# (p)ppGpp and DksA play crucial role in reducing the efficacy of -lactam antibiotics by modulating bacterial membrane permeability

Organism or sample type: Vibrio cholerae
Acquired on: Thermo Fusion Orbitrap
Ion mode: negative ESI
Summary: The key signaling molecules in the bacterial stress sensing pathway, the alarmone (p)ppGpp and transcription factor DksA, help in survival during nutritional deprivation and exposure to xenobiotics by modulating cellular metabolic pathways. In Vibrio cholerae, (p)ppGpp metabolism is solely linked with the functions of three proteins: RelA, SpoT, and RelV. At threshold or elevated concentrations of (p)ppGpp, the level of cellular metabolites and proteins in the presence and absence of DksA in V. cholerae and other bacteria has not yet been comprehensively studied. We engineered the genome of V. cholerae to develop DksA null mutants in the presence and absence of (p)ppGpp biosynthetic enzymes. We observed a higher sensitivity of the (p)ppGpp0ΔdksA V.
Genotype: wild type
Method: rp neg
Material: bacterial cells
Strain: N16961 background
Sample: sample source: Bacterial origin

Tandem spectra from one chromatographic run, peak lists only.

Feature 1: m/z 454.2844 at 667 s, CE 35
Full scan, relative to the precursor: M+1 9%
[55.9830,3] [67.0759,3] [78.9586,11] [140.0113,8] [153.8822,3] [163.1054,3] [183.0118,7] [196.0373,9] [197.0409,8] [255.2329,67] [256.2362,100] [257.2390,83] [290.9859,9] [310.9920,7] [325.1842,71] [326.1867,4] [330.9991,5] [454.2837,44]

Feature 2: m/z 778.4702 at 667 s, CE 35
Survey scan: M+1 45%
[183.0119,3] [253.2168,2] [255.2326,2] [325.1841,100] [326.1873,2] [452.2777,1] [715.5096,1]

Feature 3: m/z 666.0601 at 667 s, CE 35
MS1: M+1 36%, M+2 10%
[78.9586,1] [99.9254,1] [152.9954,2] [184.0403,6] [193.0655,2] [199.1705,5] [221.0601,3] [227.2014,13] [228.2047,4] [249.0556,2] [255.2327,2] [325.1832,1] [326.1867,1] [359.0006,3] [486.0325,1] [620.0667,3] [636.0613,2] [666.0598,100]

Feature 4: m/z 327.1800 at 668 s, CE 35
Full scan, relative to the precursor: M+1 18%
[81.9527,1] [119.0498,1] [172.0001,1] [183.0120,11] [184.0153,15] [185.0079,48] [185.0167,7] [186.0161,7] [186.0249,1] [199.0235,1] [200.0311,1] [227.0547,1] [241.0705,1] [242.9864,1] [327.1812,100]

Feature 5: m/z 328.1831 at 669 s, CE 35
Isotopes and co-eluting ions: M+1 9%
[61.9879,1] [64.9264,1] [68.9952,1] [74.0757,1] [92.9949,1] [102.9328,1] [183.0108,2] [184.0154,5] [185.0080,26] [185.0162,5] [186.0103,18] [187.0179,3] [307.6957,1] [328.1825,100]

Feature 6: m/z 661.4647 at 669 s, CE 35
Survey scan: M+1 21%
[78.9588,5] [96.9597,2] [140.0114,6] [152.9960,2] [172.1249,1] [196.0377,5] [225.1863,2] [227.2016,100] [228.2049,54] [253.2173,86] [254.2206,66] [255.2209,2] [255.2344,2] [424.2480,2] [425.2505,2] [450.2636,2] [451.2669,2] [661.4651,51]

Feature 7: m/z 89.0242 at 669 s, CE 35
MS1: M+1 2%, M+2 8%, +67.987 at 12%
[52.9452,13] [59.0135,13] [70.9688,13] [83.1165,14] [84.9256,14] [86.0770,15] [89.0242,100]

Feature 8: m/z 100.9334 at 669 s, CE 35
[55.8237,100] [56.5693,97] [74.4246,85] [76.8061,98] [87.3785,91] [95.4695,91]

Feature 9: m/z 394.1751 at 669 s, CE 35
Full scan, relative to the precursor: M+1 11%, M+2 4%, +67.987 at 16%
[61.9880,1] [168.1568,1] [183.0118,11] [184.0147,5] [325.1843,30] [326.1875,100] [327.1813,7]

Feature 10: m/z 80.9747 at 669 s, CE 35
[54.1384,100] [61.0846,84] [63.6381,92] [70.9387,79]

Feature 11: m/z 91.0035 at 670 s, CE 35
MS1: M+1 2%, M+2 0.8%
[57.7969,100] [58.5990,93] [60.6023,80] [61.9700,92] [62.5969,88] [69.6385,100]

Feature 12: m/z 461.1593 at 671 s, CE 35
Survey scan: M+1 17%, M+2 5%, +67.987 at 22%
[183.0120,2] [325.1842,100] [326.1873,8] [393.1711,7]

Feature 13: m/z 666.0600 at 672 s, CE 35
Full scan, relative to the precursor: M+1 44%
[78.9586,1] [152.9954,2] [179.0092,1] [184.0401,9] [199.1704,3] [200.1730,1] [221.0603,3] [227.2016,15] [228.2051,3] [249.0557,3] [255.2328,2] [325.1848,1] [359.0007,6] [486.0308,1] [515.0469,1] [620.0645,3] [636.0598,1] [666.0599,100]

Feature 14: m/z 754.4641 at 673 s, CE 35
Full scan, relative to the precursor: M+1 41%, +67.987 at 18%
[78.9586,2] [140.0117,3] [196.0376,1] [205.1719,1] [225.1859,10] [238.9690,1] [253.2173,100] [254.2209,1] [255.2324,2] [281.2487,3] [422.7614,1] [450.2612,3] [686.4766,45] [687.4777,3] [691.5152,1] [722.0546,1] [752.9490,1] [754.4636,3]

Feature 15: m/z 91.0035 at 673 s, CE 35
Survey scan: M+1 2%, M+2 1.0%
[50.2233,91] [56.6296,100] [59.6429,94] [63.7335,86] [68.1584,92] [68.5434,78] [78.9057,79] [82.8241,87]

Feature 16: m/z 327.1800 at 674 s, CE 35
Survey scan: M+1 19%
[81.9529,1] [102.9483,1] [119.0498,1] [171.9997,1] [183.0120,10] [184.0149,11] [185.0079,42] [185.0165,5] [186.0158,13] [186.0246,2] [199.0232,1] [227.0548,1] [242.9863,3] [327.1811,100]

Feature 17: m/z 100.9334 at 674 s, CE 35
[52.4508,88] [59.0087,87] [74.1641,100] [90.1584,88]

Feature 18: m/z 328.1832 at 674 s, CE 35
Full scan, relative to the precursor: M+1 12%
[102.9330,4] [112.9852,3] [115.0483,2] [180.9901,2] [185.0079,22] [185.0164,3] [186.0100,12] [187.0184,4] [217.7675,2] [328.1822,100]

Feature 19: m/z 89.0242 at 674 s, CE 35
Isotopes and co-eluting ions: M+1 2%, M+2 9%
[54.2882,15] [67.2201,12] [89.0242,100]

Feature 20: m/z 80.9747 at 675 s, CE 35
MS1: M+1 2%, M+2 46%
[51.9082,82] [53.0508,82] [54.9547,74] [56.0014,80] [56.0746,81] [57.9834,72] [59.0072,90] [60.9768,86] [62.9123,88] [66.9964,89] [71.0702,100] [74.9406,78] [75.1087,88] [75.9128,76] [75.9842,83] [78.1130,94]

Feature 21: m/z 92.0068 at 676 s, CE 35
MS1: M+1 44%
[62.8851,75] [80.5698,74] [86.3278,100]

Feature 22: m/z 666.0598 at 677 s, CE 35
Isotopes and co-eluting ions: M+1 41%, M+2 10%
[78.9588,2] [124.0669,3] [146.1363,3] [152.9956,6] [161.1544,3] [184.0396,7] [199.1701,15] [221.0611,6] [227.2017,46] [228.2050,10] [255.2324,7] [296.3611,3] [349.8566,3] [369.0410,3] [393.3128,8] [453.4293,2] [519.8542,3] [666.0600,100]

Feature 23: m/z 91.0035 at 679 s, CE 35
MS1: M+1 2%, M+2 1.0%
[50.3283,82] [55.9991,100] [60.8589,87] [62.2227,92] [64.4901,76] [86.0181,84]

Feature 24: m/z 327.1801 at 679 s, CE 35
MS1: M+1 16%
[102.9483,3] [119.0496,1] [119.8391,1] [146.9379,2] [146.9606,1] [148.1105,1] [154.9845,1] [183.0122,12] [184.0151,13] [185.0078,49] [186.0157,10] [199.0239,2] [242.9861,8] [262.9930,2] [327.1818,100]

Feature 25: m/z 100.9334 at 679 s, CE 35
[50.2542,86] [63.3015,85] [63.8807,89] [64.0570,93] [65.4387,89] [69.0734,100] [73.5888,90]

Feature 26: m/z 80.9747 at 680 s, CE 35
[52.1059,93] [67.8079,100] [78.8640,89]

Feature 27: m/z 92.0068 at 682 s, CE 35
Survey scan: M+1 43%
[51.1321,90] [55.3982,95] [55.6317,100] [58.8397,91] [85.3028,90]

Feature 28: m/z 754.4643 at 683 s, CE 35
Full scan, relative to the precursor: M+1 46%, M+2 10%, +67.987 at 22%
[78.9587,2] [140.0115,2] [196.0378,3] [225.1858,4] [253.2172,100] [254.2206,2] [290.3100,1] [327.0223,1] [418.1804,1] [450.2623,2] [453.2654,2] [454.2661,1] [686.4766,36] [687.4823,1] [754.4684,2]

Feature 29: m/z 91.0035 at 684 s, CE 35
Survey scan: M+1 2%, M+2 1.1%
[50.4902,91] [70.4054,100] [74.6786,98]

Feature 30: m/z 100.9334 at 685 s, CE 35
[51.1696,100] [63.4316,88] [63.7690,95] [70.9277,80] [74.2018,80]

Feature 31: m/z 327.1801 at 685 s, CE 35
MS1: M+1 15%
[61.9880,4] [87.0706,2] [102.9482,4] [146.9382,3] [183.0118,9] [184.0153,12] [185.0079,49] [185.0167,9] [186.0152,7] [191.9461,2] [242.9861,17] [327.1810,100]

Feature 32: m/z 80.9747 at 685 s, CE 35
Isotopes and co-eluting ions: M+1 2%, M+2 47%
[50.3900,78] [62.4602,92] [66.1189,94] [69.3349,100] [75.1860,94]

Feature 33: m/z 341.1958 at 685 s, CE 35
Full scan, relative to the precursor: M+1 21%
[92.0819,1] [119.0500,1] [183.0119,14] [184.0152,14] [185.0079,45] [185.0168,7] [186.0159,2] [188.9792,1] [199.0235,4] [216.9892,8] [230.8465,1] [236.9958,6] [241.0713,2] [341.1984,100]

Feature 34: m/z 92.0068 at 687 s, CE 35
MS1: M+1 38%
[56.8725,86] [59.6469,76] [59.8084,84] [60.6320,98] [61.1796,89] [62.8461,86] [64.3657,84] [66.8568,100] [70.4125,77]

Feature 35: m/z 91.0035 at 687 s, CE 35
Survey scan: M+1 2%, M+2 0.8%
[54.3631,98] [55.2734,93] [58.5030,83] [69.5565,88] [84.9710,81] [85.2458,94] [89.3206,100]

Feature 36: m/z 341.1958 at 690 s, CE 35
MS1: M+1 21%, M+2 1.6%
[119.0497,1] [171.0072,1] [171.9995,1] [183.0119,12] [184.0153,14] [185.0078,47] [185.0166,8] [186.0155,1] [197.0265,1] [199.0233,1] [214.0470,1] [216.9890,3] [236.9955,2] [241.0702,1] [341.1972,100]

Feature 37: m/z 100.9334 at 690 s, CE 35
[73.8946,70] [85.0711,100] [91.0811,63] [99.0247,74]

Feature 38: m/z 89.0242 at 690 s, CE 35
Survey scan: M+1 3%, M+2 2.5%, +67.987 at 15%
[50.1328,12] [50.1841,11] [50.7682,11] [64.3152,13] [66.8859,14] [80.2914,13] [89.0242,100]

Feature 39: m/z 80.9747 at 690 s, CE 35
[50.1395,83] [64.4479,100] [75.4912,84]

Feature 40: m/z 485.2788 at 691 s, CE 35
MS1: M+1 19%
[76.9556,4] [78.9587,5] [152.9956,28] [153.9988,7] [154.9996,8] [184.9682,5] [190.0277,4] [255.2328,70] [256.2364,72] [257.2391,63] [268.9298,4] [319.7794,4] [339.1999,17] [339.9188,4] [340.9818,6] [360.9904,4] [485.2787,100]

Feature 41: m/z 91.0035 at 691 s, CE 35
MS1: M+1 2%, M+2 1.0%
[51.4726,86] [54.9824,82] [58.3224,72] [59.2312,80] [60.3238,69] [63.5391,100] [66.5154,96] [76.4615,91] [82.5884,73]

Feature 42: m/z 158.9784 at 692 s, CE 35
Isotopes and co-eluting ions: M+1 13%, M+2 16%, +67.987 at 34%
[68.9953,11] [70.9986,6] [86.9933,14] [102.9884,100] [112.9850,4] [130.9833,70]

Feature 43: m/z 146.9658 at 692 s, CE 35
[58.0149,1] [61.9881,100] [102.9315,2] [112.9394,1]

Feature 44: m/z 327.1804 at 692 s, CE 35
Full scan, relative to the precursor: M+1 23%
[57.0291,3] [61.9881,6] [102.9484,6] [146.9382,5] [183.0118,11] [184.0152,9] [185.0078,44] [185.0161,6] [186.0155,7] [191.9454,7] [210.2682,3] [242.9859,18] [243.9892,3] [304.6820,3] [327.1809,100]

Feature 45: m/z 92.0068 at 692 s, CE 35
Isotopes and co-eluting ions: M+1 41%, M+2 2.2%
[52.1205,75] [56.5829,84] [59.3687,77] [74.9241,100] [81.5347,87] [84.5411,92]

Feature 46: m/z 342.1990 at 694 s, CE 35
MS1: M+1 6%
[115.8526,2] [184.0143,5] [185.0076,26] [185.0160,4] [186.0104,13] [187.0183,4] [225.0240,2] [275.0450,2] [317.9154,2] [342.1982,100]

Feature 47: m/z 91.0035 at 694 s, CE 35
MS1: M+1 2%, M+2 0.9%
[58.2719,96] [60.1113,89] [65.2675,100] [69.7594,94] [80.4480,90]

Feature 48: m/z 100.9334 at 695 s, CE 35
[53.8768,91] [62.0163,100] [63.0630,93] [73.7241,96]

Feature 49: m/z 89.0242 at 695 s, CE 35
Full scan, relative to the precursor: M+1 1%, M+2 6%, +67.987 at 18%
[51.7574,19] [61.2427,18] [61.9674,21] [63.1465,19] [82.0656,21] [89.0241,100]

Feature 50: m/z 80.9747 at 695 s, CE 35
[58.7480,89] [61.5473,82] [61.9237,85] [65.9007,100] [75.3852,82]

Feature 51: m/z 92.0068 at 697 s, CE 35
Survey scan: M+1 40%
[50.2741,75] [51.0736,83] [59.1025,74] [59.9780,75] [64.1277,73] [73.1123,83] [76.3137,73] [76.4580,100] [88.6556,79]

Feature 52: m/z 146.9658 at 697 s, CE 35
[54.8918,1] [58.0891,1] [61.9881,100] [100.8993,1] [101.0777,1] [102.9315,2]

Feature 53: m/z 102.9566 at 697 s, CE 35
[51.2358,84] [53.2736,83] [54.8223,96] [60.0020,100] [68.9357,96]

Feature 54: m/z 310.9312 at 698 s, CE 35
[118.9659,1] [146.9609,12] [170.0041,3] [174.9558,14] [183.0119,100] [184.0197,15] [197.0275,3] [198.0358,2] [225.0587,1]

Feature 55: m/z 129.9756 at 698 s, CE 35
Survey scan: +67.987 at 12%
[61.9881,100] [63.9677,1] [70.0391,1] [100.9333,2] [107.0936,1]

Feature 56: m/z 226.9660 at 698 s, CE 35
[70.9985,7] [84.0453,4] [86.9936,20] [91.8741,4] [92.9955,50] [102.9884,43] [114.9884,4] [130.9833,100] [142.9923,50] [149.9883,5] [149.9969,4] [158.9783,37] [162.9983,19] [172.1889,4] [207.7588,4] [219.0448,4]

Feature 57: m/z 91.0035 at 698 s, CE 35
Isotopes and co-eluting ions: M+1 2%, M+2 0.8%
[63.7161,81] [67.0511,100] [84.2966,76] [86.0682,75] [88.1819,80]

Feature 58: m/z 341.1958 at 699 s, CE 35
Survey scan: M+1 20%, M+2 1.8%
[81.9529,1] [119.0500,1] [148.0851,1] [172.0001,1] [183.0119,9] [184.0146,9] [185.0078,30] [185.0163,5] [186.0157,13] [186.0244,2] [199.0227,1] [200.0310,1] [216.9886,3] [236.9958,2] [313.2024,1] [317.7702,1] [341.1933,100]

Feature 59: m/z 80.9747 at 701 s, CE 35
[56.5993,100] [57.7363,76] [60.6462,76] [66.3305,72] [67.4750,75] [75.7641,79]

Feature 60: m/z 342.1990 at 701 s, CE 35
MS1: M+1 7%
[149.0791,3] [185.0082,16] [185.0160,6] [186.0111,7] [187.0178,4] [214.8044,3] [260.8470,3] [342.1980,100]

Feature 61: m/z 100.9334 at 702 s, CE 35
[52.3157,96] [53.4714,91] [54.0371,87] [71.4260,90] [76.6746,89] [82.5522,100] [86.9543,87] [90.6598,92] [94.3678,95]

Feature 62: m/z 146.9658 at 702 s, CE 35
[61.9881,100] [102.9316,1]

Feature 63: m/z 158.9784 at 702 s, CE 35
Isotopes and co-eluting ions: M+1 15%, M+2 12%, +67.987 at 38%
[68.9953,14] [70.9985,4] [86.9934,11] [102.9885,100] [112.9851,5] [130.9834,68]

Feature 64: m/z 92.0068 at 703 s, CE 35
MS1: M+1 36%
[51.0695,81] [55.9442,86] [59.7987,97] [60.6592,93] [61.6649,91] [69.4608,100]

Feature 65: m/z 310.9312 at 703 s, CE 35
[79.9571,2] [118.9660,4] [119.0500,2] [146.9609,21] [160.9764,1] [170.0040,3] [174.9559,28] [183.0119,100] [184.0197,14] [197.0275,4] [198.0351,1] [225.0591,1] [239.0743,1]

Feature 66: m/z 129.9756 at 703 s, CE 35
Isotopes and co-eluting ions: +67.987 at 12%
[60.0299,1] [61.9881,100] [100.9333,1]

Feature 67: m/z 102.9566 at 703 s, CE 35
[51.1803,90] [51.9904,86] [54.3336,90] [58.2366,84] [71.7396,90] [73.4518,83] [77.1062,83] [93.3501,100] [100.0803,93]

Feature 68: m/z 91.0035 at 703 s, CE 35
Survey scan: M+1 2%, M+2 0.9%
[54.6714,100] [66.5468,92] [76.1094,77] [88.0756,84]

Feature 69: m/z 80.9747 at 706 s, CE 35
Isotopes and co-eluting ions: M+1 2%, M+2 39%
[56.5061,72] [68.6282,77] [71.6546,85] [74.2277,88] [75.8393,77] [77.4568,100]

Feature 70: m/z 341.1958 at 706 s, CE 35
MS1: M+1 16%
[61.9881,5] [82.0489,3] [99.9261,3] [158.9780,5] [183.0118,7] [184.0152,3] [185.0079,29] [185.0168,6] [186.0155,11] [199.0233,3] [209.0775,3] [216.9895,21] [223.2663,2] [236.9956,9] [303.3127,3] [341.1970,100]

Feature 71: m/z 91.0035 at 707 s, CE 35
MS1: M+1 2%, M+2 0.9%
[54.1887,100] [56.2258,87] [57.8941,86] [58.1151,95] [75.8284,96] [79.3636,91] [82.3629,98]

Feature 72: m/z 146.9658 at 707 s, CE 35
[61.9881,100]

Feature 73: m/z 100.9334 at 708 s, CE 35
[52.2560,92] [54.2203,100] [65.9302,99]

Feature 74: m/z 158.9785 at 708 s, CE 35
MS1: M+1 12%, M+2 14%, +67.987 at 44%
[68.9954,19] [70.9984,4] [86.9934,13] [102.9884,100] [112.9851,5] [117.0045,4] [130.9833,63] [141.1340,3]
